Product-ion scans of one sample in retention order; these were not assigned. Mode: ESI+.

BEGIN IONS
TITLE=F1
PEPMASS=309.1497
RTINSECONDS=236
95.082 40
97.095 34
103.038 44
120.044 34
133.052 40
135.117 30
153.049 34
162.063 100
172.136 40
173.134 38
175.113 31
179.174 34
181.128 37
182.096 35
185.108 32
187.099 36
188.980 34
193.108 60
194.167 31
231.113 43
233.066 36
236.058 40
239.082 34
243.101 41
247.092 41
249.158 34
255.092 33
273.196 51
275.170 33
275.215 41
290.148 31
291.184 81
293.211 55
293.261 48
307.148 34
307.184 56
END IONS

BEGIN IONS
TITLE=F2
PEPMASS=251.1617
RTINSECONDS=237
91.044 75
121.084 72
127.057 52
148.063 70
163.124 100
172.134 34
205.198 97
211.119 90
215.129 78
217.119 34
233.123 75
233.137 72
233.222 75
END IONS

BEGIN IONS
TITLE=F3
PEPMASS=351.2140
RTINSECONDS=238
93.069 36
99.041 40
105.072 36
107.081 44
136.079 54
151.102 34
161.132 39
168.113 47
169.103 38
171.128 36
177.056 43
177.124 51
182.136 41
199.120 34
205.112 40
209.105 42
223.085 37
232.143 41
233.114 73
234.115 85
235.103 63
251.110 37
251.138 36
255.147 36
259.227 47
285.238 36
293.164 38
313.195 48
314.213 34
315.079 39
325.103 61
332.170 39
333.201 77
349.149 44
349.190 100
349.229 68
END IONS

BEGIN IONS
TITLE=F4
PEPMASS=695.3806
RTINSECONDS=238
93.068 7
95.052 4
98.067 4
113.058 4
121.038 4
121.086 4
145.084 3
157.103 5
165.082 3
167.042 4
171.116 6
177.098 4
180.078 4
186.071 4
193.126 5
195.126 4
219.062 6
221.112 6
241.094 4
245.151 7
261.160 4
291.068 3
305.093 4
315.277 4
349.177 4
351.207 4
367.203 8
375.248 5
400.245 4
406.225 4
413.217 4
465.135 3
507.281 4
638.360 4
693.376 3
695.382 100
END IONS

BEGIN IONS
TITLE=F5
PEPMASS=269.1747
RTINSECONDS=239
93.070 66
95.087 53
107.083 62
113.060 83
121.103 39
123.113 37
127.079 62
139.112 56
151.142 61
153.094 34
167.138 38
177.128 43
179.141 86
185.073 38
195.138 53
197.134 50
199.061 42
204.176 63
216.149 27
225.036 59
227.201 52
233.188 50
251.167 100
251.199 44
251.235 26
252.156 29
253.200 49
267.197 35
END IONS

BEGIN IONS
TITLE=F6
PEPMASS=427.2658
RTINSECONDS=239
93.067 4
95.046 13
95.085 6
97.097 5
107.084 7
109.063 9
123.079 5
129.094 7
151.106 6
152.107 6
161.133 7
165.092 8
173.131 4
189.121 9
196.131 5
199.095 6
200.085 6
203.070 4
209.077 6
221.113 5
251.133 6
267.151 5
292.150 6
301.184 6
311.205 6
324.136 8
332.075 6
367.207 6
371.190 5
393.222 5
407.250 7
408.213 5
411.179 5
411.264 5
425.152 5
427.269 100
END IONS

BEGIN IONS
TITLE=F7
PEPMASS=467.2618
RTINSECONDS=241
95.083 14
123.077 9
125.089 11
159.131 9
173.094 9
175.067 10
175.122 11
177.092 9
180.114 10
184.075 9
191.121 9
201.104 10
225.043 11
229.145 15
243.180 20
251.122 51
258.109 11
261.089 9
272.093 9
279.161 9
309.164 15
332.199 9
333.240 10
349.198 10
349.228 9
377.228 11
407.282 11
414.268 11
423.224 9
431.275 9
441.211 10
452.335 10
465.216 12
465.271 34
465.341 11
467.260 100
END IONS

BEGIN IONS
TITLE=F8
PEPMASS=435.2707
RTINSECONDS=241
109.063 52
125.060 44
125.089 39
136.086 58
153.088 50
165.148 80
167.074 62
175.105 79
177.108 49
181.108 75
192.079 36
193.106 92
197.118 61
223.092 47
249.176 47
251.159 95
256.174 44
259.128 49
260.148 37
260.161 48
294.208 64
321.155 51
330.111 48
331.186 44
336.182 41
340.178 46
344.153 74
351.201 42
377.214 42
381.221 38
381.288 59
383.212 45
417.272 82
419.315 41
433.221 100
433.259 87
END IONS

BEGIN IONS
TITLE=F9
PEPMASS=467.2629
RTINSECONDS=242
95.047 13
109.057 12
131.002 9
131.033 9
133.090 10
137.057 8
153.069 8
161.073 7
166.096 8
172.140 9
185.113 9
221.149 9
224.079 9
227.120 8
233.128 9
243.092 8
250.144 8
251.127 47
252.137 11
265.147 9
291.153 9
309.177 9
338.259 8
357.193 8
391.219 20
397.230 8
400.166 10
429.223 9
435.260 9
447.200 9
447.251 8
447.314 11
449.244 10
450.263 11
465.248 20
467.264 100
END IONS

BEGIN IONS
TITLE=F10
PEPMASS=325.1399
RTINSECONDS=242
115.055 52
123.041 44
123.111 50
133.064 55
153.129 80
157.066 63
157.105 48
163.115 41
167.105 44
178.060 50
179.062 42
184.062 58
185.125 62
199.175 42
201.136 50
215.026 77
221.105 53
223.169 41
237.955 75
249.080 63
249.182 74
250.101 45
250.965 40
255.172 54
257.252 79
261.198 89
262.191 68
270.067 43
281.112 41
282.122 55
287.156 56
289.182 87
291.174 48
306.193 48
307.190 100
323.182 69
END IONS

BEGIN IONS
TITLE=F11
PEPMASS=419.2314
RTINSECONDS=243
97.098 13
111.079 27
125.098 14
167.102 10
181.052 33
182.055 10
189.101 11
191.073 31
194.085 13
197.119 12
201.113 12
203.141 11
204.144 13
207.005 11
207.138 11
213.111 24
227.095 10
227.131 40
231.122 59
235.092 14
245.138 59
246.141 25
247.162 12
263.144 10
265.104 16
295.125 13
344.118 10
344.151 10
383.209 12
384.214 13
385.229 13
401.175 18
401.216 100
402.218 17
417.156 27
417.214 18
END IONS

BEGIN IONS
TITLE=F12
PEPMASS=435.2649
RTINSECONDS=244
111.068 5
145.095 6
161.090 4
167.063 6
167.092 6
168.069 5
173.089 5
177.052 7
181.082 6
183.062 5
194.099 6
195.073 4
201.090 5
219.134 5
223.117 6
227.119 5
232.131 6
235.019 5
245.136 5
262.110 5
265.171 6
276.152 4
282.095 5
295.150 5
301.214 5
311.187 4
331.160 8
333.181 6
370.095 4
377.186 5
377.228 8
415.135 5
416.235 10
433.231 14
433.259 41
435.270 100
END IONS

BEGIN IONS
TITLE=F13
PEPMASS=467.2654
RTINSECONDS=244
99.076 5
119.044 5
121.040 6
125.092 7
127.076 9
133.080 5
141.052 6
147.075 7
153.092 5
180.110 7
183.093 7
197.011 7
201.165 5
206.099 5
225.077 5
229.149 5
233.104 6
233.162 7
235.105 6
243.123 7
251.126 18
251.154 6
265.136 8
288.187 6
293.132 10
301.163 7
304.207 6
309.166 7
315.107 7
351.178 9
357.119 6
377.267 6
447.238 6
449.264 10
465.245 25
467.261 100
END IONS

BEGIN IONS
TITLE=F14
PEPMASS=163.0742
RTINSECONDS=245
105.034 66
106.037 8
131.055 16
163.073 100
END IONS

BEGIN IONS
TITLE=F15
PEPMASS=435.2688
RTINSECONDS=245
97.058 3
111.069 3
124.087 3
141.092 3
163.110 3
171.092 3
180.070 3
181.045 3
189.051 3
199.135 3
207.126 2
209.082 4
221.058 3
231.098 2
231.116 3
237.105 3
242.178 2
245.144 3
247.011 3
251.124 4
253.104 3
261.129 3
277.099 3
304.105 3
327.106 2
331.104 3
347.212 3
377.233 7
383.148 3
399.259 3
417.214 5
417.262 6
419.243 2
433.224 12
433.256 13
435.268 100
END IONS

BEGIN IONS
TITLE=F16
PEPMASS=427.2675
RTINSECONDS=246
92.066 71
95.045 48
97.073 44
99.047 51
133.088 50
143.103 47
163.079 42
165.129 100
167.109 40
177.123 87
180.077 48
193.138 47
209.083 83
210.127 43
217.150 43
223.120 55
231.038 46
231.125 47
233.111 48
233.163 49
233.197 43
237.157 54
239.136 40
243.160 63
250.158 45
255.175 51
269.142 40
339.159 46
351.224 96
352.121 39
363.981 47
377.272 43
391.224 48
395.279 44
409.254 60
425.315 70
END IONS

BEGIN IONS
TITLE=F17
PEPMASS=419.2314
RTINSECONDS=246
99.052 9
111.096 12
121.099 9
125.060 15
139.079 14
147.082 10
151.052 11
168.077 12
181.048 25
187.067 11
189.121 17
190.112 12
203.092 12
211.130 11
213.113 43
214.120 11
227.128 32
231.143 10
245.140 26
262.128 11
275.189 12
285.215 10
291.190 12
301.222 10
321.167 10
345.209 15
346.236 10
354.121 10
383.204 18
387.139 12
401.218 100
401.258 22
402.190 13
402.213 20
417.160 14
417.219 15
END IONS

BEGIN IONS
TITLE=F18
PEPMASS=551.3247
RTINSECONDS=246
89.056 19
105.068 11
135.078 14
138.063 13
151.977 11
167.076 11
171.119 10
183.103 22
185.137 14
195.140 11
199.133 82
201.086 12
222.123 11
234.123 11
243.165 14
247.108 21
251.098 12
261.113 11
284.106 11
297.176 12
331.201 17
336.187 11
349.194 23
351.217 13
391.120 11
393.293 14
415.250 12
462.281 13
467.254 11
503.151 11
505.312 13
508.972 17
548.300 14
549.298 40
549.342 17
551.322 100
END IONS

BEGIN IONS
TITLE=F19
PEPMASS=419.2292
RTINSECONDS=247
90.064 20
109.066 20
111.074 27
123.078 25
137.060 21
167.069 35
172.107 19
181.049 34
191.067 37
193.085 20
197.125 20
202.052 22
204.082 20
205.086 24
213.112 53
217.149 21
219.094 24
227.127 68
231.123 55
245.149 47
249.136 18
261.105 19
269.080 20
326.102 18
341.210 20
351.265 19
360.182 21
361.193 20
389.153 23
401.199 59
401.224 69
402.215 33
403.225 21
417.148 21
417.192 40
419.227 100
END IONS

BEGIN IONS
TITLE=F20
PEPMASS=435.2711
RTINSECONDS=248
97.071 5
99.056 5
113.068 6
131.089 4
135.088 4
140.030 4
141.056 4
163.075 3
165.116 4
166.130 6
167.078 5
174.051 5
175.110 4
179.108 5
190.085 4
210.058 4
236.164 5
261.115 7
276.088 4
281.202 5
288.013 4
291.212 5
317.146 5
317.168 5
320.145 4
327.124 5
335.179 5
349.101 4
360.234 4
377.229 11
383.206 4
391.234 4
415.195 5
433.232 12
433.255 16
435.268 100
END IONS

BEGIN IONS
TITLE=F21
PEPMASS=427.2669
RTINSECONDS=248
99.042 53
99.078 45
100.048 47
105.046 62
109.103 65
127.080 44
133.100 79
143.105 45
155.115 48
162.065 54
165.092 44
167.101 100
173.108 46
173.136 82
182.055 49
189.118 64
194.125 38
197.139 38
207.110 60
211.092 62
223.115 51
226.089 45
229.130 42
231.109 64
231.138 43
233.127 39
293.185 38
329.182 46
331.224 38
345.170 38
377.268 39
382.184 54
409.228 42
409.268 47
410.259 47
425.262 65
END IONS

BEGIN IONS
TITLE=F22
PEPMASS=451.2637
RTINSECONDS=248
109.099 4
140.044 5
145.104 5
149.102 7
153.063 5
159.113 4
178.063 5
187.107 6
189.168 4
193.154 5
207.139 6
211.141 6
231.179 5
235.100 6
249.107 7
251.127 15
261.115 5
265.124 5
277.158 5
291.157 5
295.151 5
308.204 6
309.176 18
310.170 6
321.203 5
333.180 6
335.184 7
349.208 5
393.234 6
394.221 5
406.255 5
434.258 5
449.219 5
449.250 19
449.314 6
451.267 100
END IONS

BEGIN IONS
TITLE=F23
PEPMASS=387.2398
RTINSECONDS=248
97.062 45
99.042 39
125.083 43
132.077 45
137.036 43
162.083 51
165.087 41
176.051 46
181.080 51
183.114 40
186.135 49
187.121 51
200.060 40
203.066 47
207.142 49
223.054 71
245.159 40
246.159 39
251.155 57
254.053 54
267.102 40
269.173 47
291.212 43
295.181 39
297.068 54
305.072 46
309.212 40
325.193 45
341.214 51
351.208 100
352.205 44
354.271 39
367.158 38
368.236 51
369.137 43
371.110 40
END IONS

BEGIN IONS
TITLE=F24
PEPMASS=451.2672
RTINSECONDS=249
95.076 5
109.099 5
122.052 5
133.098 5
145.100 7
155.100 5
155.137 5
161.132 4
171.115 5
179.134 4
181.083 6
191.143 10
199.125 8
203.110 4
211.143 7
215.095 5
233.160 5
245.985 5
251.120 8
265.162 5
277.174 4
291.191 5
292.178 5
293.132 4
299.130 4
309.169 14
331.154 7
359.257 5
387.128 5
396.268 6
407.163 5
433.159 5
433.252 6
434.260 4
449.246 25
451.266 100
END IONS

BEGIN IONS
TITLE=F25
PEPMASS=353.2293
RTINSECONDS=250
97.034 1
107.047 2
109.068 2
113.098 1
125.096 3
157.097 2
159.126 1
167.112 1
183.100 1
183.115 1
185.098 1
191.144 1
195.100 1
217.105 1
224.137 1
236.133 1
237.105 1
243.134 1
263.186 1
277.173 2
277.217 1
287.106 2
291.136 1
297.072 1
311.131 1
317.179 1
335.211 1
337.167 1
351.220 11
353.226 100
END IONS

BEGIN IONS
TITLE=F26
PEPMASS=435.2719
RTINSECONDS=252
96.082 4
117.072 5
181.136 5
190.117 4
193.037 5
201.091 4
208.074 5
209.088 6
209.129 4
210.063 4
210.081 4
210.135 6
217.118 4
231.061 4
239.162 7
253.107 3
257.104 4
263.120 5
263.169 3
266.189 4
292.148 4
293.180 4
304.240 3
347.219 4
377.152 5
377.232 8
392.245 3
399.222 4
416.138 5
417.155 3
417.272 5
418.263 7
419.306 4
433.209 7
433.261 22
435.273 100
END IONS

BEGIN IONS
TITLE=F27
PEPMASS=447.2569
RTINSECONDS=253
99.049 5
107.087 4
122.108 4
124.082 5
127.107 6
131.047 3
135.081 5
180.071 5
184.076 3
187.107 4
191.147 5
195.095 4
199.091 3
219.143 5
240.107 3
246.095 3
256.099 3
258.184 5
264.081 3
267.058 4
275.133 4
276.152 5
289.184 6
291.151 6
295.154 5
296.153 5
303.203 4
319.154 4
325.104 3
403.230 3
409.251 4
411.273 3
429.228 4
445.216 4
445.269 6
447.255 100
END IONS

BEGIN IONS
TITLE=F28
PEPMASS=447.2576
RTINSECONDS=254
95.086 7
99.040 7
121.061 10
127.071 8
135.080 10
149.091 9
167.105 9
181.045 8
185.115 6
202.158 9
209.086 8
211.079 6
227.137 8
246.042 6
263.171 6
273.094 7
279.088 5
305.125 6
333.158 8
341.070 9
344.190 7
347.184 7
349.213 6
358.249 6
362.208 8
369.217 10
373.244 6
376.192 6
391.213 8
391.276 6
396.143 6
429.247 18
432.214 6
444.293 6
445.220 8
447.254 100
END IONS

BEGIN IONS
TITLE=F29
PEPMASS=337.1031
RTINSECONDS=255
93.068 11
98.059 11
137.063 10
151.111 11
165.083 10
165.119 9
166.095 12
167.067 10
169.084 10
175.072 9
183.098 9
191.105 7
197.117 8
207.132 6
215.123 8
221.150 11
224.095 8
232.140 8
239.159 14
257.152 6
274.189 6
277.146 11
277.221 7
279.271 10
282.154 10
283.202 11
284.192 9
293.130 8
301.241 9
303.159 8
303.188 7
319.325 9
320.272 7
335.178 18
335.216 20
337.108 100
END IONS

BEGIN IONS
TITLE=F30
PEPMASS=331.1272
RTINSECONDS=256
95.084 10
97.102 22
99.046 43
100.087 40
125.095 92
137.058 45
149.059 100
167.069 30
173.137 47
183.095 39
184.048 35
198.073 28
211.074 54
211.167 10
239.066 28
241.055 61
251.169 52
255.161 20
263.238 33
271.090 27
273.183 23
275.170 21
275.196 14
277.187 31
294.171 17
297.877 12
302.119 43
312.217 27
313.157 22
314.224 30
315.123 38
329.148 27
329.166 34
END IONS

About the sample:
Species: Homo sapiens
Instrument: maXis
Preparation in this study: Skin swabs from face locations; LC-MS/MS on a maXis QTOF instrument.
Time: day 1, 0 hours after first use
Material: facial skin swab
Treatment: Colgate facial cleanser
Title: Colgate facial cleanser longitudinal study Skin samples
